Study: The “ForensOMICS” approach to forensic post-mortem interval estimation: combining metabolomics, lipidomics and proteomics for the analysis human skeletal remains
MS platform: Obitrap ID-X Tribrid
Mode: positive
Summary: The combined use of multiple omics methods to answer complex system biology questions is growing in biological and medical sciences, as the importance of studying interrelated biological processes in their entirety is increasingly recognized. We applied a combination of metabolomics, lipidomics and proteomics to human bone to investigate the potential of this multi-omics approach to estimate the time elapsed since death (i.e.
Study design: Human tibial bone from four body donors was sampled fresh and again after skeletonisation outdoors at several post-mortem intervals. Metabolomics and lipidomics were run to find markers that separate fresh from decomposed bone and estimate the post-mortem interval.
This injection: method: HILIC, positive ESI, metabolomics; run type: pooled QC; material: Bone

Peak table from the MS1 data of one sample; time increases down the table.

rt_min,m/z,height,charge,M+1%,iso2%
3.02,242.150,4.2e5,-,-,-
3.02,214.118,2.2e5,-,-,-
3.02,684.764,1.4e5,-,-,-
3.02,483.292,1.4e5,-,-,-
3.02,472.276,1.0e5,-,-,-
3.02,505.274,8.4e4,-,-,-
3.02,511.828,6.6e4,-,-,-
3.02,974.605,5.8e4,-,-,-
3.03,312.141,4.3e5,-,-,-
3.03,242.211,3.4e5,1,14,-
3.03,166.097,2.2e5,-,-,-
3.03,299.171,1.7e5,-,-,-
3.03,134.071,1.6e5,-,-,-
3.03,343.137,1.5e5,-,-,-
3.03,670.423,1.4e5,3,79,-
3.03,418.265,1.4e5,-,-,-
3.03,321.154,1.2e5,-,-,-
3.03,304.129,1.2e5,-,-,-
3.03,699.105,1.2e5,3,101,-
3.03,264.132,1.2e5,-,-,-
3.03,374.239,1.1e5,-,-,-
3.03,993.747,1.1e5,-,-,-
3.03,622.395,1.1e5,-,-,-
3.03,202.180,1.0e5,-,-,-
3.03,406.206,1.0e5,-,-,-
3.03,336.153,9.6e4,-,-,-
3.03,409.169,9.3e4,-,-,-
3.03,996.116,9.3e4,-,-,-
3.03,685.098,8.3e4,-,-,-
3.03,518.082,7.7e4,-,-,-
3.03,594.946,7.5e4,-,-,-
3.03,143.081,7.5e4,-,-,-
3.03,159.112,6.6e4,-,-,-
3.03,413.239,6.6e4,-,-,-
3.03,373.208,6.4e4,-,-,-
3.03,379.195,6.2e4,-,-,-
3.03,387.188,6.0e4,-,-,-
3.03,323.132,1.3e5,-,-,-
3.03,384.224,8.6e4,-,-,-
3.03,146.094,7.1e4,-,-,-
